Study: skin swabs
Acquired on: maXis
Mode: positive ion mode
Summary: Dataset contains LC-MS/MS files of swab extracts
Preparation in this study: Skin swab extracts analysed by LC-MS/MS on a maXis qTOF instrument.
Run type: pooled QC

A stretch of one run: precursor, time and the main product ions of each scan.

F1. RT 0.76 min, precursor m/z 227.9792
128.952 (40), 163.942 (24), 163.975 (26), 164.941 (22), 185.873 (18), 186.957 (100), 188.980 (18), 196.924 (26), 204.965 (48), 225.865 (24)

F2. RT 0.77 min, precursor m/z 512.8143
212.035 (11), 230.046 (11), 242.044 (7), 260.057 (40), 261.061 (6), 278.073 (7), 335.126 (17), 465.189 (100), 466.191 (30), 467.190 (23)

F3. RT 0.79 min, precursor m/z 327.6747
188.124 (14), 189.127 (5), 206.143 (4), 214.073 (7), 225.113 (100), 226.113 (5), 227.108 (6), 244.088 (5), 262.095 (9), 327.679 (14)

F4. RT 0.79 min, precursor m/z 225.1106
95.049 (16), 102.056 (11), 132.033 (16), 142.015 (14), 174.083 (15), 188.126 (22), 194.098 (17), 206.139 (40), 214.069 (12), 225.113 (100)

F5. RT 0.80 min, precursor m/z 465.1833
188.126 (20), 204.052 (18), 206.135 (14), 212.038 (15), 230.047 (24), 260.056 (37), 316.110 (16), 334.118 (36), 335.126 (46), 465.188 (100)

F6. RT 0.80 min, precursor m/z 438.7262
188.128 (14), 206.138 (100), 207.143 (11), 229.123 (6), 230.044 (6), 242.042 (8), 260.058 (34), 278.070 (9), 335.128 (12), 390.122 (4)

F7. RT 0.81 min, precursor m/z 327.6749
142.020 (3), 188.127 (6), 206.138 (4), 214.082 (4), 225.112 (100), 226.119 (4), 244.094 (5), 246.128 (5), 262.094 (3), 327.673 (12)

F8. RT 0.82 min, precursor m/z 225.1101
116.069 (16), 158.119 (18), 162.045 (16), 175.082 (16), 188.129 (33), 196.072 (21), 206.142 (25), 214.072 (16), 218.096 (19), 225.110 (100)

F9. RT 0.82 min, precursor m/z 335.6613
172.008 (15), 189.128 (14), 202.055 (15), 203.998 (14), 206.138 (100), 206.190 (8), 230.052 (20), 242.051 (19), 260.057 (14), 282.086 (10)

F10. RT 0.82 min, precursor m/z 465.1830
185.986 (13), 230.046 (13), 242.045 (12), 260.058 (43), 277.058 (12), 278.065 (11), 286.099 (22), 334.114 (22), 335.122 (16), 465.189 (100)

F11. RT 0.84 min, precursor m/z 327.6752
142.018 (4), 188.128 (8), 206.137 (6), 216.109 (4), 225.112 (100), 226.112 (6), 244.084 (5), 246.096 (4), 262.097 (6), 327.677 (18)

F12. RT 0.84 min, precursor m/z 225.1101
98.061 (17), 114.022 (14), 142.019 (16), 160.071 (18), 178.046 (14), 187.028 (21), 198.085 (18), 206.137 (25), 209.098 (18), 225.110 (100)

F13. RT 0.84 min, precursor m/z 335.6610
170.116 (12), 188.128 (16), 206.139 (100), 228.122 (14), 230.047 (21), 244.084 (12), 258.056 (13), 259.065 (12), 260.053 (15), 283.074 (11)

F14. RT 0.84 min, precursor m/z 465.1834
205.062 (21), 242.043 (23), 259.053 (15), 260.057 (25), 277.055 (23), 278.067 (20), 286.100 (20), 334.118 (25), 335.131 (27), 465.190 (100)

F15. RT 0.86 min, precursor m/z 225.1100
102.053 (11), 139.086 (11), 142.960 (11), 160.026 (8), 174.051 (12), 188.130 (26), 207.142 (11), 209.095 (8), 214.072 (9), 225.111 (100)

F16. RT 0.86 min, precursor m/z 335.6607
170.119 (11), 206.137 (100), 214.027 (13), 228.022 (10), 230.050 (32), 240.978 (9), 242.055 (11), 260.055 (20), 262.078 (9), 278.074 (10)

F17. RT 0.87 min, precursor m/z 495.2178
244.087 (68), 245.093 (11), 262.095 (23), 275.103 (13), 290.091 (38), 308.096 (17), 374.148 (21), 449.214 (100), 450.220 (14), 495.220 (25)

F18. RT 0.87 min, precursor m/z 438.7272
188.126 (15), 206.138 (100), 207.142 (8), 208.138 (5), 230.125 (6), 231.130 (5), 242.051 (10), 260.058 (20), 278.072 (6), 335.127 (9)

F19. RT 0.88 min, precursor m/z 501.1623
188.128 (41), 192.969 (9), 228.124 (18), 260.055 (54), 295.037 (10), 296.040 (32), 335.136 (10), 465.191 (100), 466.189 (12), 467.194 (13)

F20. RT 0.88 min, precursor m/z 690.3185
244.088 (26), 262.094 (9), 272.078 (13), 298.071 (9), 374.151 (61), 431.200 (9), 449.216 (54), 485.194 (100), 486.193 (25), 487.189 (20)

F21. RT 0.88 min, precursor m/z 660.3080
250.056 (8), 268.065 (11), 270.064 (12), 322.113 (26), 419.169 (8), 453.186 (8), 454.183 (8), 455.186 (100), 456.190 (35), 457.189 (9)

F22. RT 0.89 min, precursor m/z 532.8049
188.128 (15), 214.074 (6), 216.111 (3), 225.111 (100), 226.120 (3), 244.087 (5), 327.678 (70), 328.085 (3), 328.181 (20), 329.673 (8)

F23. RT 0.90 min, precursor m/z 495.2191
228.119 (10), 229.129 (7), 244.084 (18), 262.096 (21), 288.078 (12), 290.097 (34), 308.101 (16), 374.157 (19), 449.217 (100), 450.232 (14)

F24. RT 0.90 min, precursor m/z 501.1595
188.130 (37), 228.120 (27), 260.058 (25), 261.059 (27), 296.039 (53), 298.032 (24), 335.128 (21), 337.054 (17), 465.189 (100), 466.196 (35)

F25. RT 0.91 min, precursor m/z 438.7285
188.131 (7), 206.140 (100), 207.144 (16), 228.122 (10), 229.123 (8), 230.046 (10), 242.047 (17), 260.059 (31), 335.124 (11), 436.233 (8)

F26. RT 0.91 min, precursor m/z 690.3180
244.084 (67), 245.088 (11), 262.097 (20), 374.146 (47), 375.155 (10), 449.221 (55), 450.220 (10), 485.195 (100), 486.200 (29), 487.192 (33)

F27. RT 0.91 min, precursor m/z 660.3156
250.053 (17), 268.065 (15), 322.111 (16), 325.115 (6), 419.163 (6), 437.172 (7), 453.191 (14), 455.189 (100), 456.193 (24), 457.218 (8)

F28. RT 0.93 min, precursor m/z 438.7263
188.126 (14), 205.062 (6), 206.139 (100), 207.145 (9), 212.037 (7), 229.125 (10), 230.046 (5), 260.056 (19), 335.125 (11), 390.119 (7)

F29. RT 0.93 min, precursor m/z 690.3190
244.086 (39), 245.089 (8), 262.097 (19), 319.158 (11), 374.149 (36), 431.213 (7), 449.218 (59), 485.196 (100), 486.191 (17), 487.189 (23)

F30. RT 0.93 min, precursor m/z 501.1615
188.130 (42), 212.031 (28), 228.116 (40), 260.058 (100), 283.074 (48), 296.034 (83), 297.033 (45), 465.187 (91), 466.192 (30), 467.189 (45)

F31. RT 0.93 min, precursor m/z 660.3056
250.053 (11), 268.063 (6), 307.112 (14), 322.113 (16), 325.125 (40), 453.196 (7), 454.189 (12), 455.188 (100), 456.187 (39), 457.187 (9)

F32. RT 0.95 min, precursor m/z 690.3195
244.086 (26), 245.086 (9), 280.060 (9), 374.148 (31), 392.165 (11), 449.216 (46), 450.216 (13), 485.193 (100), 486.190 (22), 487.192 (22)

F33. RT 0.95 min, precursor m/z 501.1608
188.129 (45), 212.038 (13), 228.120 (27), 260.057 (62), 278.066 (29), 294.040 (14), 296.036 (61), 463.190 (12), 465.187 (100), 466.189 (25)

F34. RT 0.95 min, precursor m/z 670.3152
260.055 (45), 278.066 (9), 301.090 (10), 335.134 (23), 390.115 (16), 463.199 (12), 465.188 (100), 466.187 (22), 466.240 (11), 467.247 (10)

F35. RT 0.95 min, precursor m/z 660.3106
206.140 (7), 277.100 (8), 322.111 (20), 325.120 (11), 380.121 (9), 437.174 (8), 453.186 (9), 454.188 (9), 455.188 (100), 456.188 (15)

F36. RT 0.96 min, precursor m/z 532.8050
188.127 (13), 225.113 (100), 227.106 (4), 244.087 (5), 326.083 (4), 327.678 (82), 328.183 (24), 328.681 (6), 329.185 (4), 329.682 (5)

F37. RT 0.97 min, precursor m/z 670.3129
182.032 (10), 212.032 (10), 260.062 (34), 261.056 (16), 335.124 (21), 390.131 (19), 465.151 (18), 465.192 (100), 466.195 (47), 550.176 (10)

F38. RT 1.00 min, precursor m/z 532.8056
174.081 (3), 188.127 (8), 206.136 (4), 225.113 (100), 226.117 (4), 227.110 (6), 327.677 (56), 328.181 (21), 328.681 (5), 329.181 (4)

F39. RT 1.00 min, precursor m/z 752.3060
222.999 (11), 244.088 (25), 302.038 (10), 324.041 (51), 342.057 (100), 360.068 (34), 361.061 (11), 547.182 (41), 547.264 (11), 548.188 (19)

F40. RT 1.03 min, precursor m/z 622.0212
228.905 (9), 229.127 (9), 287.941 (8), 289.952 (11), 331.960 (20), 332.934 (8), 391.935 (8), 541.001 (9), 620.281 (8), 622.029 (100)

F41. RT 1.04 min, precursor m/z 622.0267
165.916 (7), 271.967 (7), 274.938 (7), 287.943 (11), 316.943 (9), 367.865 (8), 393.980 (8), 540.009 (8), 541.026 (8), 622.025 (100)

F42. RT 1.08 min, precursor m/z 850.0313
228.130 (33), 229.121 (29), 319.929 (24), 439.988 (28), 449.966 (27), 543.954 (39), 561.695 (20), 705.084 (19), 807.999 (100), 809.018 (21)

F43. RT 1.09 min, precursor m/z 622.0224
229.113 (74), 229.136 (76), 241.941 (87), 268.936 (73), 371.985 (82), 373.024 (83), 380.059 (78), 475.991 (97), 477.983 (100), 517.969 (79)

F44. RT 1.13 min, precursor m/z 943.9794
228.123 (65), 569.266 (42), 588.697 (26), 630.810 (28), 700.994 (27), 709.868 (28), 752.481 (31), 778.882 (29), 808.002 (24), 943.985 (100)

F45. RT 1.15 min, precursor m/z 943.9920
226.095 (13), 228.114 (19), 417.072 (16), 486.785 (13), 633.035 (14), 689.433 (12), 696.220 (16), 763.049 (19), 856.701 (14), 943.992 (100)

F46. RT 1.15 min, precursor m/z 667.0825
228.120 (11), 262.104 (7), 270.946 (7), 328.838 (7), 393.975 (9), 403.024 (7), 455.980 (7), 540.002 (11), 622.033 (100), 623.031 (20)

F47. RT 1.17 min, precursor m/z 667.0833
227.927 (13), 232.876 (8), 295.892 (10), 299.048 (10), 396.948 (8), 480.880 (8), 540.000 (8), 622.031 (100), 623.031 (24), 623.066 (12)

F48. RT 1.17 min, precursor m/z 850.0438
228.125 (36), 317.946 (15), 457.214 (14), 543.983 (18), 603.976 (14), 677.877 (15), 700.149 (16), 807.995 (100), 809.012 (18), 850.048 (43)

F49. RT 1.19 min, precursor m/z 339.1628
147.007 (17), 155.178 (15), 175.119 (100), 176.122 (30), 281.120 (24), 298.078 (25), 302.051 (13), 311.030 (23), 314.143 (19), 321.239 (21)

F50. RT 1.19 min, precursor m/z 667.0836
263.976 (10), 331.946 (7), 386.036 (10), 455.980 (12), 461.994 (10), 478.005 (9), 559.033 (8), 622.030 (100), 622.205 (7), 623.029 (34)

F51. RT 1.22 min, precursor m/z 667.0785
229.926 (9), 268.916 (11), 274.936 (13), 293.834 (10), 322.981 (11), 418.962 (13), 477.976 (10), 539.996 (25), 622.028 (100), 622.133 (9)

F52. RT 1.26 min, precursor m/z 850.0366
228.133 (36), 309.129 (21), 361.033 (22), 364.048 (22), 399.982 (22), 606.747 (21), 632.469 (21), 808.010 (100), 808.993 (21), 850.043 (67)

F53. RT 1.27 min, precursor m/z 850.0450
205.094 (27), 228.120 (100), 250.061 (22), 632.830 (22), 653.997 (23), 675.986 (20), 745.058 (30), 760.727 (23), 808.002 (75), 850.053 (28)

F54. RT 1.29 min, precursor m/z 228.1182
96.008 (13), 120.077 (6), 170.975 (11), 211.125 (5), 228.117 (100)

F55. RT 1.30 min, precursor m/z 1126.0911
188.074 (42), 205.096 (100), 206.108 (10), 404.778 (10), 470.796 (10), 626.969 (10), 707.927 (18), 865.156 (11), 922.018 (69), 923.022 (13)

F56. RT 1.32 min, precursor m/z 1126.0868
188.071 (100), 205.097 (85), 208.095 (25), 370.938 (17), 581.862 (23), 677.977 (19), 789.983 (19), 922.013 (44), 928.227 (19), 993.411 (19)

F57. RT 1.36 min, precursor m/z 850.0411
227.084 (14), 228.126 (15), 592.025 (14), 675.971 (13), 703.004 (22), 709.551 (16), 750.064 (13), 807.993 (100), 818.878 (13), 850.044 (14)

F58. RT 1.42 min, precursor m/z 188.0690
113.964 (20), 129.971 (11), 142.091 (19), 146.059 (16), 163.935 (19), 170.072 (17), 171.098 (4), 188.067 (100)

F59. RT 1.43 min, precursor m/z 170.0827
109.073 (17), 116.072 (9), 165.056 (100), 165.144 (3), 166.057 (10)

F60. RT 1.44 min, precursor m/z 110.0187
77.999 (88), 86.008 (86), 87.002 (32), 96.010 (89), 110.018 (100)

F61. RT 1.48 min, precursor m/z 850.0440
175.985 (17), 228.121 (29), 497.565 (32), 696.000 (18), 733.155 (16), 788.529 (25), 807.814 (20), 808.004 (100), 831.098 (19), 850.038 (20)

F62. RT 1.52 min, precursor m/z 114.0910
95.080 (4), 114.091 (100)

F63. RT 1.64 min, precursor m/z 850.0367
228.103 (13), 320.950 (14), 371.947 (13), 410.177 (9), 413.456 (14), 431.939 (13), 446.087 (12), 633.028 (16), 675.894 (10), 807.994 (100)

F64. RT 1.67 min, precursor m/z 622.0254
194.972 (6), 206.976 (7), 289.943 (10), 373.961 (6), 413.972 (6), 476.002 (12), 477.993 (8), 478.976 (6), 558.005 (7), 622.029 (100)

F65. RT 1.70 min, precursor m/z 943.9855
311.997 (24), 501.192 (5), 677.687 (4), 696.064 (8), 746.898 (14), 857.289 (7), 861.106 (16), 900.016 (9), 932.252 (4), 943.991 (100)

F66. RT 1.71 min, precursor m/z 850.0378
228.107 (45), 233.902 (29), 462.003 (26), 503.850 (33), 520.083 (35), 655.982 (24), 697.010 (28), 714.558 (26), 808.007 (100), 850.036 (32)

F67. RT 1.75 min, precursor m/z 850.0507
185.948 (13), 204.084 (13), 232.094 (15), 235.062 (19), 299.924 (16), 644.002 (14), 724.531 (19), 808.026 (100), 808.979 (16), 810.032 (23)

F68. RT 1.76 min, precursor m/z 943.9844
170.075 (24), 529.735 (20), 613.560 (26), 641.355 (23), 702.954 (26), 707.892 (23), 745.354 (21), 851.217 (24), 895.601 (24), 943.993 (100)

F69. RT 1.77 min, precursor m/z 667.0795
228.118 (8), 302.997 (7), 330.067 (8), 372.956 (7), 393.968 (7), 426.906 (8), 428.966 (7), 541.030 (11), 622.029 (100), 623.038 (18)

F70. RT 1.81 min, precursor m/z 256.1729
133.084 (21), 171.137 (12), 191.216 (18), 195.144 (11), 195.925 (2), 221.110 (13), 239.150 (100), 240.151 (12), 240.193 (15)

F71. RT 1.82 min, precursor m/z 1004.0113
495.746 (17), 641.412 (12), 676.077 (14), 700.913 (14), 733.913 (12), 810.568 (18), 913.099 (14), 943.990 (100), 953.897 (16), 963.981 (14)

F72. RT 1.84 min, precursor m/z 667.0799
228.119 (16), 246.923 (6), 290.919 (6), 309.955 (7), 341.234 (7), 413.997 (9), 485.219 (6), 539.996 (10), 569.200 (10), 622.030 (100)

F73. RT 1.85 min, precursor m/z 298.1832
86.123 (44), 89.063 (43), 103.037 (30), 195.024 (31), 209.072 (29), 236.121 (31), 253.131 (100), 257.241 (62), 258.251 (48), 261.072 (28)

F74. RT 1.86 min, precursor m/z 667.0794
232.919 (13), 272.937 (16), 304.846 (18), 324.980 (24), 352.959 (16), 562.173 (13), 579.429 (14), 619.094 (14), 622.033 (100), 623.034 (37)

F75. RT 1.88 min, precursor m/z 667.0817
250.925 (9), 290.361 (9), 292.919 (9), 351.957 (11), 437.187 (9), 477.981 (9), 558.042 (11), 622.029 (100), 623.033 (11), 623.082 (13)

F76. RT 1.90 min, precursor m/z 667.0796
176.069 (20), 198.083 (23), 234.081 (23), 287.944 (21), 316.938 (27), 346.886 (22), 540.008 (44), 558.003 (20), 558.035 (26), 622.038 (100)

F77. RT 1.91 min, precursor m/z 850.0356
226.108 (22), 228.122 (51), 248.914 (24), 261.038 (32), 337.951 (27), 388.976 (25), 675.979 (31), 807.994 (100), 809.048 (27), 850.039 (52)

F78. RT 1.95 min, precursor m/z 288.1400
99.852 (4), 180.133 (9), 228.125 (14), 288.141 (100)

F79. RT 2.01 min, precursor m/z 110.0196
81.967 (5), 87.003 (55), 89.507 (95), 96.006 (37), 98.513 (100), 99.510 (33), 99.532 (43)

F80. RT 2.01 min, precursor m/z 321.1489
195.061 (22), 210.903 (23), 230.099 (13), 233.022 (23), 245.120 (18), 279.023 (15), 302.981 (15), 303.142 (28), 319.132 (25), 321.150 (100)

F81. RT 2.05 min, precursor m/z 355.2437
116.066 (22), 150.131 (56), 204.122 (42), 239.140 (11), 247.055 (15), 248.151 (56), 249.135 (15), 250.152 (9), 283.266 (33), 310.186 (100)

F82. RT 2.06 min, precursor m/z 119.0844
91.055 (100)

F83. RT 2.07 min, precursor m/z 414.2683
121.021 (44), 176.127 (72), 188.118 (36), 198.111 (60), 220.153 (55), 228.122 (100), 297.200 (39), 308.212 (74), 369.821 (42), 385.232 (45)

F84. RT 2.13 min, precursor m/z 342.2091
103.042 (10), 141.069 (11), 251.155 (10), 280.121 (4), 297.157 (100), 298.161 (24), 302.224 (9), 342.208 (92)

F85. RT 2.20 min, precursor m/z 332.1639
147.101 (7), 228.123 (11), 235.098 (7), 244.085 (8), 250.294 (5), 273.155 (7), 275.108 (5), 312.139 (6), 330.184 (8), 332.169 (100)

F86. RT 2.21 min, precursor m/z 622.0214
97.065 (6), 227.929 (13), 229.919 (8), 252.926 (8), 352.936 (10), 455.986 (7), 475.995 (6), 477.989 (9), 540.003 (11), 622.025 (100)

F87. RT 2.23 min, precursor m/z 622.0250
167.118 (6), 174.108 (7), 245.930 (7), 266.924 (5), 285.956 (7), 289.952 (6), 393.967 (12), 539.999 (7), 608.694 (6), 622.030 (100)

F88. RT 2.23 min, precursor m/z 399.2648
160.094 (13), 204.122 (10), 248.146 (26), 292.176 (15), 293.180 (9), 336.209 (12), 337.208 (8), 354.211 (100), 355.224 (14), 356.205 (17)

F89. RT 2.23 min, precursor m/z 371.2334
160.098 (35), 202.085 (21), 205.138 (19), 317.163 (15), 326.223 (17), 336.202 (58), 354.217 (100), 355.214 (21), 356.195 (19), 369.304 (15)

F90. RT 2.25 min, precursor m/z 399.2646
102.059 (22), 117.075 (14), 204.122 (16), 206.897 (16), 248.144 (25), 283.169 (17), 310.020 (15), 326.217 (26), 354.213 (100), 355.214 (15)

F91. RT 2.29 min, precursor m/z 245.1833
86.097 (63), 133.104 (26), 198.119 (5), 198.148 (23), 215.086 (15), 245.182 (100)

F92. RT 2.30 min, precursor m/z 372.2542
89.060 (6), 133.086 (10), 177.110 (5), 195.123 (4), 201.114 (3), 327.203 (94), 328.174 (3), 328.202 (5), 357.215 (3), 372.259 (100)

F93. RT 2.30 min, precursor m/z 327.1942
89.064 (23), 133.088 (100), 177.115 (86), 178.113 (17), 195.120 (17), 200.098 (14), 221.114 (17), 237.137 (27), 307.189 (16), 325.154 (17)

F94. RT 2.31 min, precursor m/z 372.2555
89.058 (4), 110.070 (2), 133.086 (7), 177.114 (7), 283.182 (2), 327.145 (4), 327.201 (94), 328.205 (13), 330.343 (2), 372.260 (100)

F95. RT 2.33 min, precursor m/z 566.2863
91.055 (43), 93.070 (53), 101.060 (54), 105.070 (90), 159.117 (46), 219.138 (52), 227.132 (43), 263.157 (44), 403.232 (41), 566.287 (100)

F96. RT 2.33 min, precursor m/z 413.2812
129.066 (20), 137.057 (23), 174.112 (100), 262.161 (34), 350.223 (46), 365.148 (69), 368.217 (41), 368.246 (40), 369.247 (21), 397.287 (21)

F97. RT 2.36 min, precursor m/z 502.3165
114.093 (5), 130.057 (5), 131.084 (8), 165.048 (6), 176.128 (5), 220.154 (10), 264.179 (9), 313.208 (6), 352.232 (10), 502.323 (100)

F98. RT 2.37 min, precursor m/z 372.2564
208.095 (22), 219.125 (27), 244.993 (22), 249.111 (21), 279.145 (22), 284.181 (26), 309.157 (81), 327.203 (45), 354.220 (52), 355.156 (100)

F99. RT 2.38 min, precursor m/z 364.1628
181.055 (60), 216.124 (54), 228.119 (60), 243.059 (100), 279.103 (94), 304.227 (51), 305.149 (39), 320.090 (70), 320.856 (12), 362.257 (70)

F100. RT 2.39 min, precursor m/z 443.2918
116.073 (6), 160.095 (7), 204.126 (11), 248.153 (16), 249.148 (12), 292.172 (6), 293.180 (5), 380.232 (6), 398.238 (100), 399.245 (21)
